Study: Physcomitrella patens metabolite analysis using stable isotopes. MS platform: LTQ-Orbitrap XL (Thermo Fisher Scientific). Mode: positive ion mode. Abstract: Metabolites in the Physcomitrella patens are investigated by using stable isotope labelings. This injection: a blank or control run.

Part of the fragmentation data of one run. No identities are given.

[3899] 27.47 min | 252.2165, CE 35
176.0452 -> 5
207.1338 -> 100
211.1319 -> 27
228.9866 -> 9
234.0806 -> 13
235.9523 -> 6
237.2986 -> 4

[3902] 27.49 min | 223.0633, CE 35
207.1143 -> 100
208.1613 -> 20
209.0495 -> 10

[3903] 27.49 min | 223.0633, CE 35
182.9786 -> 15
208.0881 -> 100
210.1337 -> 11

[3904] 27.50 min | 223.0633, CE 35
184.0277 -> 5
208.2525 -> 5
209.1170 -> 100
211.0043 -> 11

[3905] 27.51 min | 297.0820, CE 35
279.0813 -> 5
281.0763 -> 100

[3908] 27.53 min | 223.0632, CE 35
207.1300 -> 100
208.1254 -> 18
209.0971 -> 10

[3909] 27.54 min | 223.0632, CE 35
183.0137 -> 16
208.0900 -> 100
210.1937 -> 10

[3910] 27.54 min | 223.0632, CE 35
184.1158 -> 4
209.0654 -> 100
210.9958 -> 12

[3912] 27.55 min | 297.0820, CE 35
281.0539 -> 100

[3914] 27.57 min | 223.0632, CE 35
207.1107 -> 100
208.1178 -> 21
209.0941 -> 12

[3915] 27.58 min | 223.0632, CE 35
182.9861 -> 14
208.0980 -> 100
210.0323 -> 10

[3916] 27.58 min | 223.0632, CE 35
184.0067 -> 5
209.1093 -> 100
210.9103 -> 10

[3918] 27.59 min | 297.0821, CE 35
279.1571 -> 6
281.1179 -> 100

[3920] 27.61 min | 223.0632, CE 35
207.1104 -> 100
208.1467 -> 19
209.0570 -> 10

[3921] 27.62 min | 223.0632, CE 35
182.9405 -> 14
207.0602 -> 7
208.1004 -> 100
210.1233 -> 10

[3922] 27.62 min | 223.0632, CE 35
183.9955 -> 6
209.0806 -> 100
211.0931 -> 9

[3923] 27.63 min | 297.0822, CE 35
279.3032 -> 5
281.0568 -> 100

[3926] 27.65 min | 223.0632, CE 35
207.0874 -> 100
208.0561 -> 21
209.0753 -> 11

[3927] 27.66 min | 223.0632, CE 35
183.0311 -> 16
208.1011 -> 100
209.9743 -> 11

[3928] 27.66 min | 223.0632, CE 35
184.0750 -> 4
209.0833 -> 100
211.0504 -> 9

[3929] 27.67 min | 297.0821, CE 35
279.2421 -> 4
281.0717 -> 100

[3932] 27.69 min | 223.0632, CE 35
207.1161 -> 100
208.1363 -> 17
209.0643 -> 9

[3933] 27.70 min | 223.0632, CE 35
182.9942 -> 14
207.1422 -> 8
208.1096 -> 100
210.0016 -> 10

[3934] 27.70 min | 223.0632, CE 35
208.2450 -> 4
209.1112 -> 100
211.0961 -> 11

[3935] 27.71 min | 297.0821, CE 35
281.0572 -> 100

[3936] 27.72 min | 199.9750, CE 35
74.0723 -> 8
158.9411 -> 100

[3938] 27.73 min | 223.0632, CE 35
207.0787 -> 100
208.0769 -> 19
209.0350 -> 11

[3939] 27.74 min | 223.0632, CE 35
183.0479 -> 15
207.0988 -> 7
208.1111 -> 100
210.0110 -> 10

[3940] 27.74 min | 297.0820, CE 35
251.1642 -> 4
279.1926 -> 5
281.0975 -> 100

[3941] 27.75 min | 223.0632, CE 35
184.0127 -> 4
209.0748 -> 100
211.1429 -> 10

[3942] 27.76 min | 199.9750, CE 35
74.1010 -> 8
158.9950 -> 100

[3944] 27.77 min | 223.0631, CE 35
207.0473 -> 100
208.0706 -> 20
209.1117 -> 10

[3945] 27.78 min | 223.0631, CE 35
182.9739 -> 13
207.9946 -> 100
210.1190 -> 9

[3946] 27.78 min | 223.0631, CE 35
184.0850 -> 5
209.0326 -> 100
211.0149 -> 11

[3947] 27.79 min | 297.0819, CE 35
279.1089 -> 5
281.0771 -> 100

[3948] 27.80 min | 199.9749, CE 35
74.1254 -> 7
158.9724 -> 100

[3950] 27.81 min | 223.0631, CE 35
207.0501 -> 100
208.0821 -> 20
209.0762 -> 10

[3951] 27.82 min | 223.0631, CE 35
182.9370 -> 12
207.2193 -> 10
208.1032 -> 100
210.0569 -> 10

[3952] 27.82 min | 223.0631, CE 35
209.0583 -> 100
211.0887 -> 10

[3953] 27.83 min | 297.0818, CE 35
279.2048 -> 4
281.0867 -> 100

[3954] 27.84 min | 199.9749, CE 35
158.9693 -> 100

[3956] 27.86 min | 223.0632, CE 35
207.0789 -> 100
208.0996 -> 20
209.0510 -> 11

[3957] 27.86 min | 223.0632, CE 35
182.9798 -> 15
207.0830 -> 7
208.0855 -> 100
210.0549 -> 10

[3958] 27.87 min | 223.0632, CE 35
184.1423 -> 6
209.0864 -> 100
210.9950 -> 11

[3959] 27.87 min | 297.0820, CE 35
281.0990 -> 100

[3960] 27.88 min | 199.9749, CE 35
74.1784 -> 8
158.9488 -> 100

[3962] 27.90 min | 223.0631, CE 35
207.0600 -> 100
208.1421 -> 20
209.0802 -> 10

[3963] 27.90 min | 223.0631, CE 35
182.9947 -> 14
207.2275 -> 9
208.0999 -> 100
210.0201 -> 10

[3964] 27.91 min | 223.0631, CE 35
184.0528 -> 4
209.0927 -> 100
211.1233 -> 10

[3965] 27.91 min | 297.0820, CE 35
279.2394 -> 5
281.1178 -> 100

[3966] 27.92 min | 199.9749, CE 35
158.9546 -> 100

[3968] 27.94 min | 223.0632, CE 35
207.0643 -> 100
208.0580 -> 20
209.0597 -> 11

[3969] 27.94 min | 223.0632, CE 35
183.0674 -> 13
207.0748 -> 8
208.1158 -> 100
210.0080 -> 9

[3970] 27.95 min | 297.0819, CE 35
279.3003 -> 5
281.0572 -> 100

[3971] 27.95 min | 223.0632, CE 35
209.0654 -> 100
211.0989 -> 9

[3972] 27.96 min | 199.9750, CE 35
74.0637 -> 7
158.9774 -> 100

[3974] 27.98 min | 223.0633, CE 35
207.1127 -> 100
208.1541 -> 19
209.0507 -> 9

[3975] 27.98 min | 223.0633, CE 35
182.9794 -> 13
208.1036 -> 100
210.0683 -> 11

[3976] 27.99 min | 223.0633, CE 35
184.0353 -> 4
209.0842 -> 100
211.0890 -> 10

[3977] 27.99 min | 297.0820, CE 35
281.0985 -> 100

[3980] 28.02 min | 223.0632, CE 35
207.0832 -> 100
208.1429 -> 20
209.0709 -> 9

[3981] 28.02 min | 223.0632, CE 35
183.0529 -> 14
207.0766 -> 7
208.1128 -> 100
210.1058 -> 10

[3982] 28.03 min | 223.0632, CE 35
184.0900 -> 4
209.0389 -> 100
211.0911 -> 11

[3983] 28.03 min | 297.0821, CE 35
279.2072 -> 5
281.0365 -> 100

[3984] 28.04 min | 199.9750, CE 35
74.1005 -> 6
158.9612 -> 100

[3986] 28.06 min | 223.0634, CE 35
207.0528 -> 100
208.1479 -> 21
209.0891 -> 10

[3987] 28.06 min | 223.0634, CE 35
182.9857 -> 15
208.0795 -> 100
210.0500 -> 9

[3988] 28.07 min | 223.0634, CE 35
209.0715 -> 100
211.0662 -> 11

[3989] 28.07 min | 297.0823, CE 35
279.3187 -> 5
281.1055 -> 100

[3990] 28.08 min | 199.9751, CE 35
74.0957 -> 8
158.9915 -> 100

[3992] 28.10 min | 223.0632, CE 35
207.1352 -> 100
208.1499 -> 18
209.0451 -> 10

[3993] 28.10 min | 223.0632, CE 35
182.9945 -> 12
207.0901 -> 8
208.1093 -> 100
210.0951 -> 10

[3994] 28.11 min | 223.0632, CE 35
209.0758 -> 100
211.1242 -> 10

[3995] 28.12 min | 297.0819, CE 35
279.1313 -> 5
281.0467 -> 100

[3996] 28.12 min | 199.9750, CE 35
74.0493 -> 8
158.9356 -> 100

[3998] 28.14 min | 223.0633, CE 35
207.0474 -> 100
208.0774 -> 20
209.0518 -> 11

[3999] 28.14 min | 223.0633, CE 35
183.0185 -> 14
207.2453 -> 9
208.0664 -> 100
210.1070 -> 10

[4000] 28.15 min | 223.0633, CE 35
184.0868 -> 5
209.1113 -> 100
211.1271 -> 10

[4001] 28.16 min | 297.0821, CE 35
281.0767 -> 100

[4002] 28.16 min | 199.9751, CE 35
74.0586 -> 7
158.9430 -> 100

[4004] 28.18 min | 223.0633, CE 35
207.0436 -> 100
208.1198 -> 20
209.0723 -> 10

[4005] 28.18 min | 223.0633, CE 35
182.9814 -> 14
207.1977 -> 9
208.0753 -> 100
210.0354 -> 9

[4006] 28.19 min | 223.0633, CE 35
184.0821 -> 5
209.0209 -> 100
211.1618 -> 10

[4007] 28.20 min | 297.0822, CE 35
279.1367 -> 5
281.1192 -> 100

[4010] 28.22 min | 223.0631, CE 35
207.0624 -> 100
208.0925 -> 19
209.0844 -> 11

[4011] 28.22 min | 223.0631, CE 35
183.0434 -> 14
208.1328 -> 100
210.0668 -> 11

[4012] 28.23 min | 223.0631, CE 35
184.0966 -> 5
209.0663 -> 100
211.0943 -> 11

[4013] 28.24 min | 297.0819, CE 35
279.3482 -> 4
281.0726 -> 100

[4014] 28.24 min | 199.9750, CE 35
158.9700 -> 100

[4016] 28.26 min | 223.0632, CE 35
207.1511 -> 100
208.1197 -> 18
209.0184 -> 10

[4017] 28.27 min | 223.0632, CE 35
183.0930 -> 14
207.2031 -> 9
208.1031 -> 100
210.0562 -> 11
